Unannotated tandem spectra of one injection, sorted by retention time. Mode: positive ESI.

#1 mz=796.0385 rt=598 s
796.032 100
794.037 7
793.534 8
793.150 5
792.586 4
792.531 10
781.880 4
778.571 4
768.529 5
761.016 5
647.599 4
641.404 4
624.826 7
603.476 4
310.288 4
309.282 15
283.272 5
179.093 4

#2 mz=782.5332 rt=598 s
782.523 100
781.028 10
780.507 9
779.532 7
778.080 4
739.491 4
707.222 4
629.109 4
558.057 4
546.011 5
421.230 4
411.423 4
381.931 4
370.258 5
338.300 5
309.279 13
289.035 4
283.262 14

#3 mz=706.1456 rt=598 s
706.152 100
704.511 20
704.452 26
703.990 34
703.485 34
703.008 70
702.742 15
702.513 35
693.036 10
663.453 9
661.508 9
613.429 9
493.331 11
307.206 10
291.220 11
264.172 13
233.172 16
201.121 8

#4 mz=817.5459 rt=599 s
817.544 100
815.556 10
815.253 6
815.074 13
814.859 3
814.565 7
813.528 6
782.520 3
767.190 5
739.509 3
720.505 3
503.298 4
496.357 3
323.263 3
310.282 3
309.279 11
284.263 3
283.266 7

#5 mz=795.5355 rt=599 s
795.535 100
793.582 5
793.549 5
792.556 5
792.028 11
791.508 6
790.533 4
774.471 6
760.506 9
719.016 4
717.001 4
714.472 6
341.168 4
334.174 7
309.287 9
283.264 10
89.060 6
80.947 4

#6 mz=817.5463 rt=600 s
817.549 100
816.036 4
815.646 4
815.586 7
814.516 4
814.023 6
813.570 5
809.735 4
738.990 7
738.502 6
729.988 3
413.077 3
373.258 3
344.902 3
309.276 7
285.280 4
284.272 3
283.263 4

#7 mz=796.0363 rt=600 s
796.034 100
794.057 9
793.835 4
793.543 8
793.313 5
793.152 3
793.060 11
792.528 8
792.068 6
774.981 3
760.498 4
740.211 4
717.480 6
527.349 4
309.277 11
283.271 5
217.106 3
177.152 3

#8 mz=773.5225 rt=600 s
773.522 100
771.526 7
771.201 3
771.060 5
770.657 3
770.527 9
770.180 6
770.010 5
769.570 6
769.505 6
745.534 4
738.500 6
525.356 4
377.244 4
333.119 3
309.283 6
283.263 10
211.098 4

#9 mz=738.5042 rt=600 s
738.498 100
736.982 14
736.489 15
736.148 8
736.034 6
735.505 11
735.308 7
735.096 5
735.028 9
734.713 5
734.508 5
731.408 5
713.140 5
653.982 5
603.374 4
313.195 5
309.283 6
299.183 5

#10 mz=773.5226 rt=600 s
773.521 100
771.532 6
771.039 8
770.987 3
770.515 9
770.031 6
769.760 3
769.531 4
769.485 5
739.501 3
739.004 3
715.815 3
645.095 3
578.386 3
554.353 3
473.992 3
311.307 4
309.277 7

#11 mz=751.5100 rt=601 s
751.504 100
750.006 9
749.843 7
749.722 5
749.499 17
749.161 6
749.011 13
748.530 8
748.186 5
748.001 9
747.730 6
722.270 6
711.872 6
555.452 4
546.358 5
309.283 13
283.265 7
211.097 7

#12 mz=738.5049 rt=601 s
738.500 100
736.987 10
736.596 9
736.532 10
736.476 11
736.049 11
735.787 6
735.516 4
707.491 4
646.962 4
493.833 4
455.295 4
423.366 4
359.709 4
333.698 4
309.279 8
283.272 5
240.165 5

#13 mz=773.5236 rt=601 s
773.524 100
771.532 5
771.102 3
771.034 6
769.523 7
757.413 3
739.507 3
738.505 3
737.492 3
732.004 3
726.172 3
705.534 3
529.409 3
310.285 5
309.276 7
221.150 3
133.086 7
109.079 3

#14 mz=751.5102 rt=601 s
751.506 100
749.835 7
749.145 4
749.015 8
748.530 5
748.269 6
748.001 4
725.163 4
724.790 5
709.724 4
686.443 5
633.291 4
309.282 13
283.264 10
203.182 4
177.116 4
167.114 4
99.118 4

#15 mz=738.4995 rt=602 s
738.499 100
736.979 10
736.571 5
736.488 10
735.520 11
692.284 4
685.431 5
681.459 4
659.465 4
471.272 3
455.186 4
418.758 5
384.146 3
350.938 3
310.273 4
309.274 10
256.185 3
111.017 3

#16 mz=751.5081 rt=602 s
751.509 100
749.525 5
749.478 5
749.268 4
749.036 8
748.204 3
747.941 3
747.504 4
692.415 3
685.433 9
606.902 3
505.023 4
351.168 3
310.287 6
309.284 13
284.271 5
155.069 3
139.077 3

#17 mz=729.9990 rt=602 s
729.999 18
727.479 2
726.478 4
688.437 2
687.445 20
686.440 74
685.435 100

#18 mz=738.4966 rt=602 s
738.501 100
736.517 17
735.558 8
735.306 7
735.247 11
735.000 7
734.924 6
709.508 6
707.501 6
685.433 7
680.446 7
677.464 6
342.224 9
339.896 6
309.266 6
272.157 8
206.148 6
163.031 5

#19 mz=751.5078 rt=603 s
751.505 100
749.843 7
749.552 7
749.503 6
749.444 7
749.037 12
747.882 5
747.549 4
747.496 5
739.500 4
687.440 7
685.431 9
597.396 4
382.014 4
310.284 4
309.281 8
185.123 5
87.054 6

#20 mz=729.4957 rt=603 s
729.498 15
688.460 2
687.439 10
686.438 47
685.436 100

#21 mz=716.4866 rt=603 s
716.486 100
714.504 8
713.988 10
713.281 9
713.008 10
663.480 7
607.389 7
551.327 9
495.263 10
437.270 8
383.144 11
310.286 7
309.279 17
286.859 6
284.270 7
283.256 7
214.135 7
81.031 6

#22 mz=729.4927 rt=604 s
729.496 19
726.497 2
688.445 2
687.443 10
686.437 42
685.436 100

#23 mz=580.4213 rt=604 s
580.422 100
578.430 4
577.495 4
577.423 7
577.355 6
575.428 6
514.860 3
395.053 6
379.094 4
367.284 3
341.210 4
337.073 7
286.020 5
285.283 4
227.046 5
217.105 4
117.090 6
95.079 4

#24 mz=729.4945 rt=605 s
729.494 31
725.832 4
687.438 15
686.438 55
685.435 100

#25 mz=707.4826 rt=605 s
707.479 100
705.822 10
705.494 16
704.987 10
704.491 12
704.013 14
703.513 11
663.447 18
608.395 7
607.383 11
568.369 7
551.324 17
496.271 14
495.257 10
440.200 9
309.278 10
273.200 8
233.177 11

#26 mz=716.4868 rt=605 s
716.487 100
714.981 10
714.814 14
714.527 12
714.152 8
714.022 7
712.416 7
663.472 7
632.431 9
551.333 7
495.264 16
383.141 13
336.726 7
327.076 17
309.282 17
255.155 10
175.130 8
106.963 7

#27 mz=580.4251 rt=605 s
580.425 100
577.311 3
499.932 4
489.299 3
405.227 3
344.970 3
311.166 2
307.150 3
281.287 3
273.164 3
245.937 2
217.157 2
209.079 4
204.994 3
190.900 5
165.055 3
135.089 2
127.146 2

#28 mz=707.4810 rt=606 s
707.482 100
705.819 5
705.500 10
705.010 4
704.834 8
704.474 6
703.991 7
664.454 6
663.447 13
607.400 6
552.331 4
551.327 6
495.258 6
439.210 4
309.277 15
283.266 5
233.178 5
158.963 5

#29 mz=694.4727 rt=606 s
694.476 100
692.960 7
692.545 11
692.494 8
692.119 7
691.483 9
663.462 8
583.891 11
513.324 10
443.013 7
383.203 7
302.206 7
283.270 17
275.175 8
253.105 8
186.121 8
185.114 8
81.031 10

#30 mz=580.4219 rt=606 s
580.421 100
578.389 2
577.768 2
552.327 3
542.381 2
523.268 4
458.039 2
395.221 2
368.195 2
329.192 2
286.294 3
251.121 2
198.048 2
173.045 2
148.940 2
133.975 2
117.092 4
97.061 2

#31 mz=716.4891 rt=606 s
716.486 100
714.171 6
713.951 8
713.544 8
700.162 6
679.465 8
607.396 8
525.849 6
495.250 8
396.239 6
313.208 8
310.286 9
309.276 7
306.185 6
272.185 6
261.134 7
258.162 6
117.087 6

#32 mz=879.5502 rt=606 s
877.133 2
876.609 3
796.542 5
796.022 4
795.534 5
794.491 3
219.104 3
218.106 13
217.105 100

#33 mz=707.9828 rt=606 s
707.981 83
706.482 100
706.149 76
705.552 4
705.504 9
705.441 4
704.999 6
704.513 11
704.162 3
696.502 3
664.475 3
663.452 13
551.326 8
496.325 3
351.221 3
309.286 7
293.095 3
283.262 5

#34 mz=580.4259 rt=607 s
580.423 100
578.420 3
577.931 3
577.488 3
577.304 3
469.193 4
428.159 3
408.888 4
365.159 3
353.365 3
277.145 3
235.104 3
234.957 4
222.997 3
190.907 3
154.153 3
123.042 6
81.027 3

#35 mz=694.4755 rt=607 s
694.477 100
692.963 7
692.497 11
691.622 6
691.513 9
690.953 11
467.317 7
463.065 9
403.264 6
380.817 7
380.256 7
311.293 7
309.290 15
309.225 7
302.209 7
243.175 7
207.137 6
117.091 10

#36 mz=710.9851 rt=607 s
710.983 24
709.485 16
708.977 13
708.580 5
708.481 56
707.981 69
707.809 8
707.481 100
707.148 7
706.804 6
691.914 5
664.453 7
663.462 9
641.952 4
607.392 5
551.324 5
495.274 4
137.107 6

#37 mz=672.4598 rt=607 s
672.464 100
670.474 12
670.369 15
669.466 18
639.455 7
632.033 11
611.319 7
546.372 10
503.016 8
483.076 7
481.385 7
427.235 8
375.170 12
333.965 8
309.273 24
245.075 9
241.067 7
200.971 11

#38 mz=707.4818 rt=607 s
707.484 100
705.823 7
705.502 10
705.005 3
704.502 4
704.005 4
664.472 2
663.461 3
607.408 2
591.066 2
551.322 4
495.273 2
439.213 2
327.074 2
309.278 2
306.211 2
273.187 2
215.142 3

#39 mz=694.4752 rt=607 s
694.472 100
692.950 11
692.584 7
692.504 12
692.001 6
691.701 6
684.488 6
632.939 9
588.119 5
383.258 6
347.174 7
309.290 8
309.256 11
293.203 7
228.168 5
215.146 8
214.132 6
81.033 8

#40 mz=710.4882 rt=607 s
710.492 28
708.987 26
708.496 29
707.982 85
707.824 2
707.484 100
707.157 13
706.822 17
706.485 7
706.126 2
672.933 2
663.446 3
551.325 6
383.139 3
224.166 3
189.066 2
137.113 2
117.090 2

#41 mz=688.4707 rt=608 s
688.475 6
686.970 2
686.441 42
685.973 17
685.439 100

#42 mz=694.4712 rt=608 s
694.477 100
692.484 18
691.513 10
691.129 15
654.624 9
613.382 14
601.917 10
523.296 10
435.968 9
413.320 14
321.200 10
309.281 33
247.828 11
234.824 9
197.091 16
175.136 23
157.129 13
115.967 10

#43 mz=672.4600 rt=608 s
672.458 100
670.777 8
669.483 10
669.403 11
668.948 21
668.812 18
631.430 7
622.958 9
616.355 9
609.055 7
515.186 9
361.231 7
355.073 8
341.222 11
326.277 8
309.274 7
251.098 6
82.074 7

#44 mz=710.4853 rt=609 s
710.491 18
708.485 35
707.980 88
707.883 2
707.559 2
707.483 100
707.148 7
707.071 2
706.821 11
706.488 7
607.371 2
551.336 3
495.268 3
351.229 3
272.177 2
178.980 2

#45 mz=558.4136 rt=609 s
558.411 100
556.451 6
556.235 6
517.242 6
510.984 5
451.201 5
407.197 6
389.038 6
309.217 5
293.212 7
277.262 6
277.070 8
259.055 9
253.122 6
228.092 6
125.083 6
123.051 10
119.951 6

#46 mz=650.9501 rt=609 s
650.943 100
649.431 13
648.659 15
648.488 16
648.443 21
647.444 9
647.295 9
639.953 11
493.241 9
415.211 9
350.239 12
343.215 11
311.149 10
303.019 10
283.265 16
197.071 10
164.083 10
136.094 10

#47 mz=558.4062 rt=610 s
558.410 100
556.414 8
555.859 9
555.353 7
554.894 8
545.372 6
540.395 8
534.037 6
403.153 6
321.092 6
305.105 7
253.105 5
241.256 5
224.986 6
189.015 5
133.983 9
131.081 6
124.030 7

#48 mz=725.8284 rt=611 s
725.827 100
724.235 6
724.024 6
723.829 7
723.491 23
723.377 6
722.484 9
687.435 9
686.438 43
685.437 73
669.461 6
663.451 8
607.398 6
581.320 7
311.300 6
309.284 12
247.829 6
80.948 6

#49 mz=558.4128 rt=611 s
558.412 100
556.315 9
555.312 6
537.130 6
536.998 5
535.231 6
534.028 8
532.988 5
422.163 5
409.198 7
369.127 6
325.079 5
318.187 10
230.979 5
216.977 5
156.982 7
132.986 5
113.132 7

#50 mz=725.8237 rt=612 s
725.834 100
724.245 12
724.004 11
723.484 12
722.497 11
718.488 8
694.978 16
687.443 10
686.442 22
685.445 40
685.384 8
669.447 7
608.376 6
495.267 8
451.279 8
357.205 6
305.204 6
154.976 7

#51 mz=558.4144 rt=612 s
558.409 100
556.254 4
555.401 7
555.324 4
521.040 4
488.161 5
466.986 5
447.301 4
395.201 5
383.175 5
382.988 4
352.253 4
265.109 8
251.122 4
185.884 4
129.987 6
90.954 8
85.102 4

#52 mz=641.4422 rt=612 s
641.445 100
639.383 6
637.958 6
608.920 6
529.388 6
523.395 6
513.347 6
494.055 6
453.002 6
447.250 9
446.299 10
441.124 8
354.939 6
301.171 8
283.258 13
270.216 6
269.250 6
115.960 7

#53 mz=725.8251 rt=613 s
725.830 100
724.233 7
724.174 10
723.989 7
723.907 8
723.850 16
723.698 11
723.511 11
723.300 7
709.728 6
687.450 11
686.442 20
685.443 41
651.489 7
607.394 6
409.769 7
309.284 12
257.075 6

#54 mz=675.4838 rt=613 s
675.485 98
673.971 30
673.456 69
672.961 95
672.467 100
672.325 10
671.980 11
658.736 17
641.939 11
507.523 11
505.289 10
447.305 10
415.025 11
310.273 9
299.235 12
193.085 10
173.076 16
89.060 11

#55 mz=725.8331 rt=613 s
725.826 100
724.173 5
724.006 10
723.615 6
723.491 17
723.145 6
723.023 6
722.505 6
721.971 5
719.998 5
695.732 5
686.431 19
685.436 18
681.460 4
627.068 4
309.288 5
305.871 5
191.093 5

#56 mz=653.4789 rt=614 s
653.469 100
651.954 10
651.810 9
651.449 49
650.949 67
650.450 77
650.325 7
649.949 7
638.492 11
615.422 8
536.330 6
527.098 9
516.814 7
453.312 6
438.220 6
405.181 8
141.167 6
123.044 7

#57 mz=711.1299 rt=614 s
711.139 23
709.492 30
709.130 5
709.047 9
708.997 36
708.615 5
708.486 73
707.986 100
707.568 6
707.481 80
707.135 8
663.436 8
498.336 5
311.293 8
283.262 5
273.189 6
223.084 6
186.128 8

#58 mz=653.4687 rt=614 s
653.469 100
651.443 13
651.397 8
651.192 6
650.941 38
650.448 15
650.163 6
636.427 6
616.221 9
610.957 7
408.235 7
371.249 6
369.135 6
323.173 9
317.161 6
310.299 7
294.102 7
213.163 8

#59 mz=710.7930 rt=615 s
708.984 25
708.906 5
708.492 38
707.982 85
707.483 100
707.144 9
706.977 5
706.841 4
694.597 4
657.976 4
641.436 5
612.411 4
603.732 4
585.702 4
215.153 4
166.122 4
159.133 4
117.057 4

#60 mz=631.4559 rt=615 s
631.457 100
629.445 20
629.396 7
628.926 13
628.427 47
609.408 9
589.938 6
587.842 6
575.794 6
541.346 7
537.162 6
429.881 9
427.229 7
417.955 6
331.181 6
309.268 7
267.178 6
173.096 7
